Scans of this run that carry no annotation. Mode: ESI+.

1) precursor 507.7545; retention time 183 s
116.0699,47; 155.0828,23; 167.0938,32; 171.0746,22;
173.0925,68; 178.0598,28; 183.1482,25; 191.0755,19;
195.0844,44; 268.1319,38; 268.1691,21; 286.1394,100;
287.1383,27; 325.1583,20; 365.1577,42; 365.1855,31;
383.1970,68; 384.1967,27; 421.7150,40; 438.2371,19;
440.2146,31; 441.2210,24

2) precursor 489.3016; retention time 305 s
108.0926,9; 119.0850,9; 200.0735,9; 211.1491,9;
237.1247,9; 260.1056,10; 279.2248,13; 313.1970,9;
358.1725,9; 389.0578,10; 412.2725,10; 413.2685,38;
414.2751,16; 415.2282,10; 418.1863,9; 430.2847,9;
454.2784,10; 464.2166,9; 469.9777,9; 470.2855,43;
471.2957,44; 489.3008,100

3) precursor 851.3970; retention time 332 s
111.0411,8; 119.0848,17; 120.0910,8; 129.0513,7;
149.0714,7; 272.3062,7; 281.1421,6; 281.2148,7;
355.2592,9; 398.1996,6; 403.9042,7; 415.2100,12;
416.2164,14; 417.1140,9; 429.0363,6; 437.1923,100;
438.1979,36; 439.1953,7; 439.2874,9; 448.8590,8;
557.1476,6; 613.0815,7

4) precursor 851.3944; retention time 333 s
119.0877,8; 135.0793,7; 198.9558,8; 259.1732,7;
298.9462,7; 336.1779,7; 415.0050,8; 415.2724,10;
416.2113,17; 421.1097,8; 435.7153,8; 437.1938,100;
437.2685,11; 438.1946,32; 439.2065,12; 472.2554,9;
568.4077,9; 569.1757,7; 653.3220,7; 678.2640,8;
685.1928,8; 804.8873,8

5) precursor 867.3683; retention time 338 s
120.0849,10; 174.0383,10; 273.1396,11; 303.9401,11;
313.2811,12; 414.8917,12; 415.2400,12; 437.1934,100;
439.2014,9; 440.2081,10; 450.3210,10; 452.1536,9;
453.1650,46; 454.1732,12; 455.1621,22; 456.8576,9;
457.0361,9; 653.9929,10; 657.0619,10; 667.2460,10;
721.1552,9; 865.4020,11

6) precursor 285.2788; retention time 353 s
65.9675,23; 86.0552,22; 88.0727,51; 106.0884,100;
135.1210,23; 136.9272,23; 137.1318,22; 152.1180,20;
158.0766,22; 172.1110,23; 173.0929,29; 179.1045,27;
205.1551,28; 210.2285,22; 219.0258,21; 226.2448,29;
227.1996,40; 236.1368,21; 244.2668,24; 268.2600,23;
270.2737,64; 282.9405,32

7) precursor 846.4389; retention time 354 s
119.0089,11; 119.0839,63; 122.0555,12; 135.0781,21;
136.0838,11; 204.0715,12; 263.1358,13; 281.1368,17;
281.1499,13; 282.1784,13; 293.2270,17; 376.7620,12;
415.2096,100; 416.2119,50; 419.2412,11; 428.0438,14;
433.2381,22; 435.2794,11; 437.1886,20; 453.2445,13;
489.0943,11; 548.8259,12

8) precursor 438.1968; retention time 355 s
108.1008,36; 116.9471,24; 121.1000,29; 136.0723,25;
137.0852,31; 149.1004,40; 152.0690,27; 172.0119,23;
181.1187,33; 216.8834,30; 225.1041,28; 243.1745,32;
244.1643,26; 251.0897,24; 281.0545,32; 285.2155,26;
308.1968,28; 323.2387,25; 345.2591,25; 391.2052,24;
399.4020,46; 438.1939,100

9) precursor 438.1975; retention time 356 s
87.0521,22; 112.0866,25; 136.9248,19; 139.1118,19;
169.0528,24; 187.1011,21; 217.0798,18; 227.1159,21;
234.0371,18; 237.1125,20; 255.9641,27; 282.2324,21;
293.1696,19; 296.2888,19; 301.0536,26; 303.1153,18;
321.2407,31; 337.2105,22; 362.1752,25; 408.3185,18;
431.9852,19; 438.1949,100

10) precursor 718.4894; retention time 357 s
118.0828,12; 135.0749,22; 184.0762,13; 186.1289,12;
226.7416,14; 231.0815,13; 239.2354,13; 278.8629,14;
301.2364,19; 304.2861,100; 305.2869,19; 306.2994,12;
307.1835,14; 387.1977,13; 417.1788,16; 423.1808,12;
437.1917,79; 438.1974,32; 439.2050,14; 453.1691,13;
479.0927,16; 576.4995,16

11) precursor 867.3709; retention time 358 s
129.0558,8; 156.0364,8; 164.0147,7; 204.0889,9;
303.2303,8; 337.2688,7; 338.2150,11; 343.9641,6;
376.2573,7; 394.3018,7; 415.8602,6; 437.0527,9;
437.1946,17; 453.1688,100; 453.2325,8; 454.1689,30;
461.1351,7; 479.1361,9; 488.9455,7; 604.1560,7;
762.2796,7; 825.4096,8

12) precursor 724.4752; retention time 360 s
86.0958,6; 87.0391,6; 146.9841,6; 176.0820,5;
197.1459,6; 288.2872,6; 306.8478,7; 310.2683,10;
345.1521,6; 362.1107,8; 377.2526,8; 385.9312,6;
386.6618,6; 422.3100,7; 437.1923,100; 438.1947,34;
438.3470,5; 439.1992,10; 457.1850,6; 492.1725,6;
532.2770,6; 667.4774,7

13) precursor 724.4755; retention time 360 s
100.1051,9; 101.0541,6; 178.1165,6; 184.0709,8;
202.0325,7; 288.2823,8; 310.2806,7; 313.0494,7;
316.9974,6; 318.1239,7; 333.9915,7; 351.1760,6;
403.2254,7; 413.2622,6; 417.7152,6; 420.1523,6;
437.1930,100; 438.1958,32; 439.1950,14; 558.2885,6;
573.1624,7; 594.2109,6

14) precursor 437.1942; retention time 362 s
45.9670,5; 109.1119,6; 112.0467,6; 119.0843,5;
124.0049,4; 125.0564,5; 133.1000,5; 139.0240,6;
142.9942,4; 161.1154,5; 173.0827,5; 175.1444,5;
180.9825,4; 266.0089,4; 301.1883,5; 303.1170,11;
305.1061,4; 354.9672,6; 369.2841,6; 400.8101,5;
419.1831,5; 437.1938,100

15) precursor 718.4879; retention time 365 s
99.1131,8; 119.0866,15; 123.1210,8; 134.0925,8;
135.0827,9; 149.0884,7; 184.0740,13; 196.1315,8;
201.0702,7; 209.9060,8; 256.2601,10; 303.1474,8;
304.2852,100; 305.2868,23; 319.1031,9; 322.1464,7;
335.2224,9; 437.1947,45; 438.1935,9; 494.9243,7;
532.3279,8; 576.5032,12

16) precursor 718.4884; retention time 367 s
119.0858,6; 184.0666,5; 203.1132,6; 256.2568,5;
270.8876,6; 281.1347,8; 293.1662,5; 299.3006,5;
304.2843,100; 305.2855,20; 306.2181,7; 323.2032,5;
354.0986,5; 416.2073,5; 437.1920,59; 438.1946,11;
438.9624,5; 439.1540,5; 575.5076,5; 577.5157,6;
595.2431,5; 616.2996,6

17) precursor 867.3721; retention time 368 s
293.7586,5; 309.9722,4; 384.9984,5; 413.2496,6;
420.2618,4; 437.1974,7; 453.1668,100; 453.2260,5;
454.1702,46; 455.1675,13; 604.5273,5; 605.5693,5;
621.3183,4

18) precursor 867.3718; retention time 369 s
437.1939,5; 453.1667,100; 454.1711,27; 455.1662,11

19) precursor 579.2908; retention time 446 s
110.0710,5; 119.0848,5; 146.9960,4; 149.0231,8;
184.0759,5; 279.1541,9; 279.9456,4; 280.1610,7;
281.1602,5; 285.2837,5; 289.2477,4; 295.2216,5;
301.1402,100; 301.1834,15; 302.1443,46; 303.1484,6;
313.2175,4; 333.2646,5

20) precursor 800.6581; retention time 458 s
80.9907,13; 111.1142,12; 145.0456,12; 170.0802,11;
184.0715,100; 184.1030,11; 185.0748,19; 204.0915,17;
217.0473,11; 252.2673,19; 254.2906,13; 264.2674,64;
265.2619,12; 282.2788,24; 420.2127,11; 533.1668,11;
591.5942,11; 602.5883,23; 602.6334,19; 620.5972,26;
689.6505,17; 782.6359,12

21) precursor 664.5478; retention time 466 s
133.0907,10; 158.9175,10; 184.0843,13; 273.1070,11;
319.7282,11; 321.1831,9; 321.2442,56; 322.2477,14;
324.2205,10; 336.2511,9; 338.3028,11; 361.2489,10;
364.2544,13; 366.2253,11; 366.2964,100; 366.3484,11;
367.3019,27; 368.2961,12; 381.2439,11; 385.2834,13;
430.6806,12; 542.2895,11

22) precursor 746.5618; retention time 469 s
89.0571,8; 99.1110,8; 131.0701,8; 133.0832,24;
156.9489,8; 163.0983,9; 177.1113,24; 184.0713,100;
221.1351,9; 223.1667,9; 309.2025,9; 339.1805,9;
339.2807,11; 391.3152,9; 421.2524,9; 453.3336,8;
547.3438,18; 603.5338,12; 604.5433,23; 605.5488,22;
606.5527,14; 746.5511,10

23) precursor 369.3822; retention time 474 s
91.0493,12; 95.0829,12; 101.0639,10; 109.1034,13;
119.0524,13; 124.0868,11; 135.0840,12; 136.1210,11;
138.1369,12; 186.0989,12; 203.1668,10; 229.0731,13;
254.2462,15; 259.0612,11; 263.1953,10; 268.2646,12;
279.1050,13; 324.1935,11; 324.3234,100; 325.3270,17;
326.3338,24; 337.1371,11

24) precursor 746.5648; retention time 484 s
104.1122,10; 111.1206,11; 140.0523,9; 165.0141,10;
183.9709,8; 184.0732,100; 203.1810,8; 247.2209,9;
269.2474,9; 281.2845,8; 363.1856,8; 403.2864,8;
407.2665,8; 450.4561,8; 477.9487,9; 491.2732,9;
561.5049,9; 601.5007,10; 603.5282,17; 604.5364,21;
605.5496,33; 606.5551,11

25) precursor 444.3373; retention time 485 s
81.0659,44; 121.0234,33; 124.1199,36; 126.0787,35;
126.1345,33; 147.0564,49; 147.1167,39; 161.0950,50;
167.1378,34; 191.1798,35; 221.2260,33; 245.2216,35;
256.1930,42; 261.1340,62; 289.2110,35; 304.2280,40;
327.2108,36; 347.2270,51; 361.2752,47; 363.2956,39;
428.3981,37; 444.3386,100

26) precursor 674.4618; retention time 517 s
163.1112,10; 184.0721,33; 190.9107,10; 219.1745,16;
259.1689,16; 267.1221,70; 268.1224,16; 323.1839,100;
324.1849,52; 325.1854,10; 375.2904,11; 379.2469,11;
415.1751,41; 416.1742,23; 433.1848,35; 434.1842,11;
471.2382,24; 489.2465,11; 525.1730,10; 527.3014,26;
528.2991,21; 581.2411,20

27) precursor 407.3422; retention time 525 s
101.0697,10; 119.0914,8; 124.0910,7; 124.9984,6;
137.1322,8; 149.0227,12; 153.0265,8; 156.9962,7;
157.0959,11; 182.0790,13; 184.0716,17; 194.0738,7;
195.0909,8; 223.1162,7; 260.9845,6; 264.2635,12;
266.2785,7; 304.2972,6; 307.3040,8; 327.2718,6;
360.2179,7; 407.3399,100

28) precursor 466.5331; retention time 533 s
103.0518,4; 138.0944,5; 140.0660,4; 173.1330,4;
177.1646,4; 184.0774,4; 187.0324,4; 198.1094,4;
199.0542,9; 201.7888,5; 217.1171,4; 240.0592,4;
240.2639,4; 242.2819,9; 261.2664,4; 372.2528,4;
375.2426,4; 413.2402,4; 417.3438,4; 422.8685,4;
427.2865,4; 466.5340,100

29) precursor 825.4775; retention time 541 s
104.1052,14; 184.0731,100; 204.0827,7; 206.0582,13;
267.2674,8; 284.0060,7; 305.9799,24; 306.9795,17;
382.9914,8; 419.3160,12; 466.5266,8; 551.5086,7;
617.5865,8; 646.6161,9; 647.6072,7; 666.4810,8;
687.6105,10; 725.5569,8; 769.4891,10; 822.6361,17;
823.6431,9; 825.4809,25

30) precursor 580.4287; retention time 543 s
100.0788,14; 104.1051,16; 118.0859,14; 132.1288,13;
157.0829,15; 169.1142,16; 184.0707,100; 184.1040,14;
207.1209,14; 220.1732,14; 224.0221,14; 227.0781,13;
264.2639,22; 275.2751,16; 286.3049,21; 299.3135,18;
301.2491,15; 323.2949,15; 397.3672,30; 436.3201,16;
577.5032,18; 580.4374,24

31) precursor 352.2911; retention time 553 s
79.0508,4; 82.0641,7; 83.0865,4; 86.0939,4;
96.0804,8; 105.0718,5; 124.0889,4; 124.9967,8;
125.0651,4; 137.1314,8; 142.1088,4; 147.0829,4;
151.1145,5; 184.0720,100; 185.0765,10; 186.0749,6;
256.2628,7; 256.2679,4; 264.2675,86; 265.2729,18;
276.1375,4; 304.2973,5

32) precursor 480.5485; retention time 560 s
95.0828,12; 100.0831,13; 101.0679,14; 109.1013,13;
124.0799,11; 133.1043,13; 149.8367,11; 198.1546,15;
202.1282,12; 221.0750,11; 226.2496,19; 255.2836,11;
258.2823,13; 259.1635,12; 261.1257,12; 271.1457,14;
293.2475,13; 324.0575,15; 335.0816,14; 339.2866,16;
464.5253,18; 480.5519,100

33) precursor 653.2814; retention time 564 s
99.0260,9; 99.0476,13; 147.1157,23; 215.0138,9;
264.2645,14; 277.0993,10; 329.0962,21; 330.1012,13;
353.0014,17; 385.1599,10; 409.0608,57; 410.0647,20;
485.0878,24; 497.2654,10; 541.1539,100; 542.1591,32;
543.1531,16; 597.2181,94; 598.2260,29; 599.2133,22;
651.4076,9; 653.2823,91

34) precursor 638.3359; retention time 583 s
190.7869,10; 215.1474,10; 223.0515,25; 224.0526,13;
271.2048,30; 279.1146,31; 298.1228,10; 335.1774,35;
336.1845,13; 397.0634,10; 453.1238,44; 483.4883,10;
509.1859,100; 509.2458,10; 510.1812,34; 511.1892,11;
565.2488,55; 566.2526,25; 567.2520,12; 621.3077,52;
622.3086,33; 623.3122,12

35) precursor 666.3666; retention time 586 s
217.1646,8; 223.0488,22; 237.1551,9; 243.1714,11;
271.2071,11; 279.1157,19; 280.1152,9; 335.1761,15;
336.1736,11; 367.3191,11; 368.3237,10; 369.3256,9;
433.1487,12; 453.1247,9; 509.1836,26; 510.1828,22;
523.4712,27; 565.2508,14; 566.2589,12; 621.3081,100;
622.3133,37; 623.3124,10

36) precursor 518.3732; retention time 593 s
137.1320,9; 184.0700,8; 225.2346,9; 233.8840,8;
237.0594,8; 254.2422,8; 286.3334,9; 305.1295,12;
306.1402,8; 359.1761,8; 361.1925,100; 362.1923,28;
369.3587,9; 389.3503,8; 417.2544,68; 418.2599,18;
421.5081,9; 473.3108,29; 479.4171,8; 485.4422,10;
498.2220,8; 518.3801,11

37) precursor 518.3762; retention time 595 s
249.0662,8; 305.1289,22; 306.1390,11; 361.1913,100;
362.1934,15; 417.2542,34; 418.2545,12; 419.2596,4;
473.3155,16; 474.3133,7

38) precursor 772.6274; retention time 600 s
184.0732,100; 184.1167,4; 185.0775,9; 247.2381,5;
264.2701,22; 265.2754,7; 282.2790,7; 328.3166,6;
494.5648,5; 574.5561,11; 575.5617,12; 576.5744,4;
592.5667,11; 593.5778,8; 627.5378,9; 628.5416,8;
755.6167,7; 770.5725,5

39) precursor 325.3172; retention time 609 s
83.0816,7; 84.0830,10; 85.1032,9; 95.0787,6;
107.0870,8; 111.0458,8; 125.0925,9; 159.1164,10;
202.1352,9; 205.1051,9; 213.1335,9; 242.1377,7;
253.2156,8; 265.8837,9; 266.2833,17; 267.2865,7;
282.2739,8; 284.2953,100; 285.2981,22; 287.2485,7;
323.1656,8; 323.2049,8

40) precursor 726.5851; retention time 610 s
86.0976,14; 101.0839,15; 157.1083,14; 159.1756,15;
164.0069,15; 181.0488,20; 181.0871,14; 184.0742,100;
191.0685,20; 194.1181,17; 213.1437,14; 253.0680,24;
254.0719,22; 299.3278,14; 392.2989,14; 426.4252,14;
455.3166,15; 461.3639,14; 544.5131,16; 589.4847,22;
668.4991,23; 724.7636,14

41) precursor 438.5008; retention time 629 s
93.0672,4; 101.0640,3; 102.0877,3; 109.0973,3;
125.1318,4; 154.0216,4; 186.2183,7; 193.1595,3;
193.1942,3; 200.2028,4; 214.2139,6; 216.2312,3;
233.1862,4; 240.2602,4; 242.2442,13; 242.2799,6;
243.2892,3; 254.2463,3; 270.2968,3; 325.3006,3;
354.3828,4; 438.5027,100

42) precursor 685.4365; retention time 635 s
75.1086,13; 86.0978,19; 118.0850,12; 124.0824,12;
133.0862,16; 137.0621,14; 159.0781,11; 181.0529,13;
207.0674,12; 210.0863,13; 227.1280,12; 227.1999,16;
235.0591,19; 299.3007,13; 388.3487,13; 494.5593,13;
561.4114,12; 591.5488,17; 610.4022,18; 625.5725,11;
682.5841,11; 685.4361,100

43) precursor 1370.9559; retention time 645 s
663.4533,16; 664.4567,5; 708.5126,100; 709.5143,45;
710.5178,8

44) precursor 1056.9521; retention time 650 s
393.3355,5; 394.4086,100; 395.4120,46; 396.4145,9;
607.4813,6; 663.5535,30; 664.5571,17; 1056.9552,7

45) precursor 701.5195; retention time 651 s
104.1184,7; 106.9612,7; 129.0727,10; 166.1195,6;
177.1426,7; 184.1018,100; 185.1135,7; 221.1778,8;
236.1006,7; 247.2847,8; 251.2929,7; 253.1073,8;
264.3104,17; 317.2166,6; 326.4030,7; 353.2640,8;
445.4229,7; 551.4182,7; 564.6027,7; 605.6342,9;
606.6464,7; 701.5139,25

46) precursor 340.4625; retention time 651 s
58.9172,65; 88.1026,70; 102.1223,74; 114.1218,70;
116.1446,75; 130.1620,83; 136.1495,54; 137.1768,77;
148.1626,62; 149.1419,100; 150.0952,65; 170.1436,75;
177.1593,70; 203.2074,57; 230.2865,68; 233.1889,51;
242.2280,50; 252.2876,65; 255.2266,70; 267.1918,67;
279.1720,55; 328.8790,83

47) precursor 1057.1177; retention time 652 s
118.1259,4; 282.3051,5; 390.4281,5; 391.4073,8;
393.3842,4; 394.3730,4; 394.4703,100; 395.2653,5;
395.4720,36; 396.3970,5; 396.4748,5; 607.5753,5;
608.5763,4; 663.6615,24; 664.6622,18; 665.6552,7;
760.8132,4

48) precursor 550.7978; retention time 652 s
70.9171,5; 81.0929,5; 86.0854,6; 86.1208,5;
135.0937,6; 177.2202,5; 189.2237,9; 307.2010,5;
311.3091,5; 353.2102,5; 355.1708,6; 417.5137,6;
419.3659,8; 464.6691,10; 464.7121,5; 489.6647,5;
493.5394,5; 497.4297,6; 533.7194,5; 534.7373,8;
545.2258,5; 550.7971,100

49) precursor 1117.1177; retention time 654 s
113.1546,41; 435.4843,31; 448.4144,33; 450.4255,34;
451.3293,31; 452.3916,39; 453.3255,30; 453.9630,35;
455.4554,42; 456.5208,32; 457.4279,74; 457.4641,35;
457.5346,30; 459.4533,54; 471.1672,29; 612.6838,39;
663.5535,100; 664.5577,98; 685.5344,41; 708.6190,43;
709.6235,46; 734.6692,44

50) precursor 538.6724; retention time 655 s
79.0629,20; 123.0957,17; 134.1199,20; 191.1321,16;
264.0816,17; 264.3102,78; 265.3058,26; 271.3152,19;
280.2984,24; 282.3209,61; 283.3186,16; 284.3458,18;
287.3549,16; 379.3134,17; 434.7911,22; 520.6653,24;
521.5344,16; 535.4041,24; 536.4088,21; 536.6132,16;
536.6941,27; 538.6724,100

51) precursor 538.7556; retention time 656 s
81.0925,18; 83.1102,15; 109.1348,16; 158.1650,14;
173.1538,23; 207.1992,13; 221.2168,20; 263.3147,15;
264.2769,17; 264.3125,17; 310.2806,14; 311.3812,15;
426.9502,15; 471.5708,23; 472.6550,18; 472.7458,16;
483.6756,14; 493.7204,15; 535.4927,25; 536.5720,15;
536.7696,47; 538.7586,100

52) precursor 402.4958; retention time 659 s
93.0996,19; 105.1005,25; 109.1432,29; 109.8463,15;
111.1127,16; 124.1247,11; 132.1213,20; 133.1226,14;
140.1235,11; 150.1358,100; 151.1432,21; 163.1240,13;
172.1820,14; 188.2014,12; 236.1879,13; 282.3086,11;
302.2403,11; 325.3895,11; 358.6547,12; 361.2801,14;
384.4690,13; 402.4945,92

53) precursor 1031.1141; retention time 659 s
148.1063,35; 152.1205,32; 165.1694,34; 238.8597,32;
363.3611,48; 365.2490,39; 369.3357,31; 369.3771,29;
370.2686,29; 370.4254,38; 370.4580,45; 373.4084,30;
493.7050,30; 494.7284,40; 496.5407,32; 540.6880,38;
543.7713,29; 663.6636,100; 664.6655,39; 744.8564,29;
833.8688,31; 1029.1676,31

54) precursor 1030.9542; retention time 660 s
85.0921,7; 99.0928,6; 184.0975,6; 221.2455,6;
309.3836,6; 326.3869,12; 331.1824,7; 363.2637,6;
364.3594,7; 365.0099,7; 365.1947,8; 365.2583,11;
366.4306,9; 368.2797,11; 368.4086,100; 369.3165,13;
369.3731,11; 369.4125,39; 382.7834,7; 479.1973,6;
756.6669,7; 782.6869,6

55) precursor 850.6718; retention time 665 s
86.0952,13; 97.0733,13; 127.0827,15; 146.9815,23;
165.0982,13; 184.0719,51; 185.1076,14; 203.1808,13;
209.1402,15; 229.1060,15; 230.1573,13; 268.0003,25;
281.3142,17; 283.9937,17; 652.6391,15; 723.4892,17;
780.5486,16; 784.6121,17; 794.5908,22; 795.6476,17;
848.6490,15; 850.6678,100

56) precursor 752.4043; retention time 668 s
101.0700,10; 118.0850,10; 146.9785,18; 165.0029,10;
184.0740,35; 215.1803,10; 227.1999,10; 235.1271,11;
454.5051,13; 551.4990,14; 573.4837,10; 577.5297,13;
579.5187,10; 607.5640,12; 611.5665,10; 695.4983,14;
709.3807,100; 710.3826,69; 711.3761,68; 712.3831,24;
713.3802,12; 750.4769,11

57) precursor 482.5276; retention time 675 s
98.0667,4; 100.1168,5; 109.1074,6; 165.0904,5;
206.1325,4; 226.2514,15; 230.2488,7; 254.2817,10;
255.2823,7; 256.2965,6; 258.2754,15; 268.3000,4;
282.3106,5; 286.3106,5; 420.2724,5; 421.2151,5;
447.4144,5; 462.4696,4; 464.5197,15; 480.4129,7;
480.5489,100; 482.5278,82

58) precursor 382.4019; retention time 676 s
108.1026,9; 111.0365,9; 124.0863,9; 130.1212,9;
147.1404,10; 149.0514,9; 158.1544,21; 159.1577,9;
171.1132,11; 171.1366,10; 197.1370,8; 200.1578,8;
219.2106,9; 235.2360,10; 247.2359,9; 283.3144,8;
300.1668,8; 323.1521,8; 380.2768,9; 380.3240,11;
380.3546,11; 382.4023,100

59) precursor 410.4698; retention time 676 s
96.0008,6; 118.0651,6; 123.0742,6; 139.0398,7;
163.1447,6; 180.1670,6; 186.2178,7; 214.1369,6;
228.2309,11; 230.1358,8; 236.2034,7; 267.1827,6;
269.3022,6; 280.2745,8; 306.1753,7; 310.2163,7;
312.1794,6; 325.2136,7; 338.3445,6; 384.1670,8;
408.3974,7; 410.4693,100

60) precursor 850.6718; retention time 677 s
147.1215,5; 174.1695,5; 184.0699,14; 225.1340,6;
284.0002,7; 286.3109,6; 289.1162,5; 305.1821,5;
305.9779,5; 454.5014,6; 472.4758,5; 494.5597,10;
508.5842,9; 510.4373,5; 577.5176,5; 578.5281,5;
668.6118,6; 783.5674,5; 794.6021,9; 795.5989,6;
847.7339,8; 850.6730,100

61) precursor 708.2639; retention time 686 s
133.0816,4; 184.0734,8; 315.0548,6; 551.3255,4;
613.1644,5; 651.2166,12; 653.2080,6; 664.4515,4;
667.2371,100; 668.2381,40; 669.2368,55; 670.2338,13;
671.2159,6; 685.2451,6; 687.2493,4; 704.7841,4;
708.2653,8

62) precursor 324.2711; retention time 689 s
78.9308,16; 95.0855,15; 98.0061,12; 99.0170,13;
100.0217,13; 107.0866,13; 110.0568,13; 112.0206,12;
114.0866,10; 115.0249,10; 116.0548,10; 122.1042,12;
161.0651,12; 161.1332,9; 183.0612,9; 186.1021,10;
203.1164,11; 225.1524,10; 235.1793,9; 271.2186,10;
322.1754,12; 324.2725,100

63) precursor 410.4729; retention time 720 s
81.0699,6; 97.0993,6; 147.1174,5; 158.1898,8;
171.1171,6; 186.2202,6; 200.2018,7; 207.1352,7;
214.1647,6; 214.2526,5; 228.2313,9; 234.7563,7;
239.1411,5; 243.2129,6; 282.0966,6; 288.2024,5;
301.1376,6; 315.3091,7; 360.2273,6; 368.3839,6;
393.3568,5; 410.4735,100

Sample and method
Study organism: Pseudomonas aeruginosa group
Acquired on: maXis
Study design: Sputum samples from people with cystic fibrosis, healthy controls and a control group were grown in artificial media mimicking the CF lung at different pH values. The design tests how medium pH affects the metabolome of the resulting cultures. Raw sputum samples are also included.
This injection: setting: pH 7.5; material: sputum culture in artificial CF medium
Study: WinCF pH Experiments
